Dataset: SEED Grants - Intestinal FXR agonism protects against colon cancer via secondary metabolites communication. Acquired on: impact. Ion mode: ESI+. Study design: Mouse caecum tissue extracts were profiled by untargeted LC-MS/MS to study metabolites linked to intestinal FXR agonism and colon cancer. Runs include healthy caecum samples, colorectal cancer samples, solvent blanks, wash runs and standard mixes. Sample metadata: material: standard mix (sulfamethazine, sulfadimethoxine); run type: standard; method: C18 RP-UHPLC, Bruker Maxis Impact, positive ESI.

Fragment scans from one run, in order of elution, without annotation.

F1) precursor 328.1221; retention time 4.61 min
139.0782	6
160.0703	8
168.1100	6
186.0828	7
280.0615	7
282.0754	12
284.0918	100
298.0906	6
300.0851	7
302.0953	16

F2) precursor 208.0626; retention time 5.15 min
129.0669	3
131.9765	3
141.0571	2
156.0812	4
166.0411	3
168.0800	2
184.0758	3
184.1114	100
185.1142	11
196.1166	3

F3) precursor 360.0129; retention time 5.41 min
204.1028	60
228.0642	52
229.1131	19
230.0816	20
232.1364	25
246.1106	100
260.0927	21
274.1092	46
306.1336	33
334.1285	34

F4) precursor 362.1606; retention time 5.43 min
204.1015	83
205.1051	27
222.1130	28
228.0662	43
232.0955	33
246.0777	27
246.1122	100
274.1071	58
306.1328	40
362.1617	81

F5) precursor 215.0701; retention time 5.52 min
121.0160	3
156.0796	6
162.0909	10
184.1118	100
185.1159	9
188.1055	4
189.1158	3
200.1061	3
212.1075	98
213.1090	12

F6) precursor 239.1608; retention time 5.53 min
103.0141	14
121.0160	14
184.1104	71
197.1088	11
212.1065	100
213.1200	19

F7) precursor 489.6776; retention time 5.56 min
268.0969	62
269.1002	11
305.0806	17
314.0862	38
319.0965	37
328.1014	63
333.1118	74
334.1034	10
342.1173	100
388.1057	13

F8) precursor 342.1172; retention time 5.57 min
212.1071	14
268.0965	100
269.1008	17
276.0903	10
286.1074	22
294.1017	13
298.0745	13
314.0854	11
316.0857	16
334.0967	28

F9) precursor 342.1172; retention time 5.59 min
184.1130	11
212.1053	21
268.0963	100
269.1000	13
276.0894	12
286.1075	23
294.1025	16
298.0763	13
316.0859	22
334.0966	41

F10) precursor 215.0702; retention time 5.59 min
91.0529	8
103.0087	7
144.0389	5
156.0759	6
162.0924	18
176.1068	6
182.0978	6
184.1118	100
212.1087	65
213.1123	10

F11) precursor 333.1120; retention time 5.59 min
149.0602	32
184.1121	26
268.0970	100
269.1032	60
276.0933	23
286.1099	35
295.1969	23
308.0869	53
316.0889	28
331.2141	45

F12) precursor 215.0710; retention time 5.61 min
90.9042	42
110.9116	16
162.0917	36
184.1132	69
185.1179	27
190.0854	30
196.1103	20
212.1074	100
212.1403	15
213.1049	18

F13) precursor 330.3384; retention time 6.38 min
88.0735	7
102.0903	5
106.0848	15
169.0274	4
228.9274	4
248.8477	6
254.8884	4
312.3280	13
313.2083	4
330.3358	100

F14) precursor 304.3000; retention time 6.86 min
80.0506	19
142.0442	5
165.0460	5
169.0038	5
173.8530	5
210.9369	6
235.8982	7
246.8995	8
261.8863	5
304.3003	100

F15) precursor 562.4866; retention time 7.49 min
149.1377	8
163.1525	7
252.1949	14
352.2852	11
462.1640	8
526.4509	10
527.1166	7
544.4728	28
545.5078	8
562.4802	100

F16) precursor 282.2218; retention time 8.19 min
134.0958	100
135.0981	16
210.8857	20
211.1314	14
215.8933	32
226.8938	14
228.8936	36
233.8980	21
246.9045	16
282.2233	76

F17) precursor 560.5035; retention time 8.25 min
83.0867	7
103.0419	7
129.0510	5
300.0602	7
526.4689	8
542.4871	18
543.4913	7
544.4675	6
545.4706	9
560.5025	100

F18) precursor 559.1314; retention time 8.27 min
223.0635	8
225.0461	8
226.0439	6
227.0401	7
299.0619	7
301.0620	9
356.0727	7
357.0658	11
542.4948	8
559.1303	100

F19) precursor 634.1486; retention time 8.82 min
223.0635	7
225.0610	5
227.0437	6
285.0208	6
286.0064	5
301.0593	5
357.0636	8
359.0609	4
362.0274	5
634.1498	100

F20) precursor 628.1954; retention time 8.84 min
223.0631	56
224.0633	17
225.0419	44
285.0115	42
299.0609	69
300.0618	25
355.0693	100
356.0701	46
359.0300	28
373.0746	16

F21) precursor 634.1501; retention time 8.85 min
223.0564	15
225.0636	8
301.0562	8
302.0614	8
346.9689	8
355.0786	9
356.0724	8
358.0711	13
361.0350	9
634.1517	100

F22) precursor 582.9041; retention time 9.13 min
117.0871	18
285.8059	15
294.2396	14
416.8628	16
429.2802	14
433.6552	15
470.6605	15
503.0386	15
558.0194	33
582.9021	100

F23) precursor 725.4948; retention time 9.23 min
87.0447	56
203.1293	100
261.1691	63
341.1924	47
360.2097	48
417.2475	56
475.2903	97
591.3727	98
647.3827	53
704.4719	46

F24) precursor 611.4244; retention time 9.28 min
155.0122	4
212.9356	5
300.8489	4
301.7853	3
317.1725	4
355.0637	4
399.2115	3
487.6919	3
609.3629	9
611.4243	100

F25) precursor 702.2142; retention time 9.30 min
223.0640	50
225.0433	33
285.0091	37
299.0620	76
341.0182	17
355.0699	100
356.0696	35
359.0284	60
371.1032	21
429.0888	22

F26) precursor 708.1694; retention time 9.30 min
299.0639	6
300.0602	10
302.0617	7
355.0719	6
356.0735	7
357.0680	12
358.0755	6
359.0718	6
360.0311	9
708.1700	100

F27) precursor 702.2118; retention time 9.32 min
223.0678	37
225.0444	24
285.0114	22
299.0651	48
355.0715	100
356.0688	36
357.0694	24
359.0285	60
360.0294	29
371.1028	24

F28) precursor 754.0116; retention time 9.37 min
87.0449	100
157.1207	52
221.1338	31
399.2417	33
417.2402	91
473.3513	33
591.3987	36
649.4147	58
707.4453	38
708.4764	47

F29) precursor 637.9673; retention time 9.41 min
115.1125	100
162.9076	59
173.1579	97
185.1437	59
231.1950	53
239.9927	56
250.1120	53
313.1963	63
468.0429	54
636.0489	54

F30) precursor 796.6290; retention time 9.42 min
104.1120	4
132.0996	10
145.0030	3
190.8975	4
417.2430	5
447.2926	4
498.3633	7
765.5168	5
766.5068	4
796.6296	100

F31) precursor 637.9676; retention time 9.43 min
116.1140	55
161.0425	55
267.8922	59
273.1756	62
284.8130	100
311.2274	67
336.2915	54
406.9322	63
563.1573	54
635.1740	54

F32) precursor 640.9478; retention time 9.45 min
117.0889	5
120.0035	5
171.0150	5
174.1671	4
283.2656	12
284.8210	5
354.3556	4
562.3553	4
597.9473	5
640.9489	100

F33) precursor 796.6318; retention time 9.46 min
132.1006	6
184.0725	9
186.1185	6
337.2685	6
447.2804	7
461.3383	6
500.3802	5
518.5468	6
794.6175	13
796.6267	100

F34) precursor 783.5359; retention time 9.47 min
190.9018	36
279.1818	44
341.1894	58
417.2453	68
475.2839	75
533.3320	100
649.4085	45
762.5051	34
765.4885	66
766.5008	36

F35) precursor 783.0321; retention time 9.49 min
234.1767	41
261.1683	40
341.1903	43
399.2314	68
475.2874	67
533.3329	100
591.3724	36
649.4375	53
707.4557	63
762.5131	51

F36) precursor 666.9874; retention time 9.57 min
108.0970	24
173.1562	100
225.0397	27
226.0503	27
284.8145	93
369.2574	27
372.2416	27
497.3144	24
611.8798	31
622.0147	61

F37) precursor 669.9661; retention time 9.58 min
140.0672	3
173.1534	9
283.1593	3
429.2816	3
485.3685	3
622.0315	5
662.8519	3
667.4736	3
667.5633	5
669.9670	100

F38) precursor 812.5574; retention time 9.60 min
117.0907	51
215.1608	38
417.2429	100
475.2886	99
533.3340	68
591.3681	59
592.3697	38
650.4139	38
707.4528	57
765.5055	52

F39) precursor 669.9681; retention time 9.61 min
163.0447	3
173.1552	7
175.1389	3
282.2756	4
348.7920	3
387.2730	5
487.3684	4
622.0251	11
667.5683	7
669.9655	100

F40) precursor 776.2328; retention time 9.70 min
223.0641	40
225.0436	20
285.0084	29
299.0609	77
355.0706	100
356.0709	37
357.0694	21
359.0279	54
371.1019	30
429.0889	25

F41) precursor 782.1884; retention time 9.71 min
223.0637	9
299.0639	11
301.0555	9
355.0671	14
356.0696	17
357.0688	21
359.0284	8
360.0340	10
430.0968	8
782.1882	100

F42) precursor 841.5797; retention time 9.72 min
175.1335	68
359.1989	52
417.2466	71
475.2931	100
533.3271	73
591.3751	87
649.4211	71
650.4147	91
707.4471	95
765.4973	53

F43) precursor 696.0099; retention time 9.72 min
115.1114	79
173.1537	100
174.1545	39
190.9025	87
214.1576	38
233.1740	43
272.2010	38
485.3415	47
601.4170	44
603.4027	38

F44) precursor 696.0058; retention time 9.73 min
95.0779	18
115.1127	50
117.0967	15
173.1530	100
190.9014	52
208.9229	18
214.1537	31
369.2643	19
371.2477	24
690.6765	17

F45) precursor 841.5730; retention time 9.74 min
117.0906	27
417.2491	53
475.2873	100
533.3319	51
591.3680	66
649.4172	53
707.4402	41
708.4604	27
765.4947	43
766.5002	31

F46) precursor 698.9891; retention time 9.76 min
115.1115	3
173.1475	4
175.0629	3
188.0018	3
231.1933	3
233.1678	3
355.0621	3
359.0188	3
660.1627	3
698.9866	100

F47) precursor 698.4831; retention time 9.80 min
118.0461	5
207.0092	5
225.0410	7
285.0002	5
312.1679	5
342.7724	8
347.1743	5
439.2133	6
447.7090	7
698.4852	100

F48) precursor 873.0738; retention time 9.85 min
197.1187	9
417.2438	13
475.2903	20
476.2871	8
533.3278	11
591.3671	12
649.4167	16
707.4544	10
823.5532	9
873.0748	100

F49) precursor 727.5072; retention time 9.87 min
116.1198	3
159.1332	3
173.1541	6
231.1934	3
245.2322	2
311.2113	3
357.3143	2
488.3382	2
681.4564	3
727.5045	100

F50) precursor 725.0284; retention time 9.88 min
115.1134	40
173.1518	100
233.1733	46
311.2231	32
329.2097	28
387.2781	22
429.2878	22
486.3549	28
503.3575	16
643.5816	16

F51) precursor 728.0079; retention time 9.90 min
116.1132	2
117.0911	4
173.1497	3
189.0964	2
190.9000	2
371.2413	5
429.2783	4
461.2793	2
579.5984	2
728.0097	100

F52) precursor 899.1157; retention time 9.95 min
117.0903	45
175.1333	62
233.1739	62
417.2475	91
475.2947	87
533.3262	100
591.3693	67
649.4056	60
766.4929	44
881.5756	46

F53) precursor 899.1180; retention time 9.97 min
87.0443	50
417.2475	61
475.2892	65
476.2939	56
533.3328	93
591.3762	80
649.4077	98
650.4179	48
707.4613	100
765.5015	58

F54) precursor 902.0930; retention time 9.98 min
117.0895	6
475.2845	12
533.3319	22
591.3651	12
649.4162	11
650.4264	6
707.4535	9
765.4841	8
823.5223	10
902.0978	100

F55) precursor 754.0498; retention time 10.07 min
104.1052	56
115.1159	74
137.0553	35
173.1558	91
191.1624	37
231.2011	100
233.1763	45
288.1730	35
429.2874	45
577.3849	35

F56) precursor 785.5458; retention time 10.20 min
115.0743	3
115.1119	4
173.1552	7
184.0765	3
204.9899	3
214.1561	3
231.1956	6
369.2617	4
727.4958	3
785.5463	100

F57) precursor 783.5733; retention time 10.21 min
115.1106	87
140.0695	64
173.1541	97
231.1958	100
255.1528	37
342.7797	42
356.0663	47
405.3173	37
780.6380	48
781.6373	76

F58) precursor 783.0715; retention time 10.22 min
115.1140	46
117.1089	47
173.1538	53
216.9262	43
231.1965	55
356.0856	55
359.0345	57
371.2506	55
400.7320	45
780.6372	100

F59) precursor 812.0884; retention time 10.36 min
115.1106	55
173.1532	100
175.1343	46
206.8938	39
214.1517	35
231.1997	34
232.1963	30
233.1734	45
269.7174	30
729.0055	34

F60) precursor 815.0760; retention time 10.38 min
173.1536	9
196.8657	7
233.1756	5
253.1101	5
427.2957	6
543.3801	6
547.2511	7
755.0904	7
812.1005	6
815.0725	100
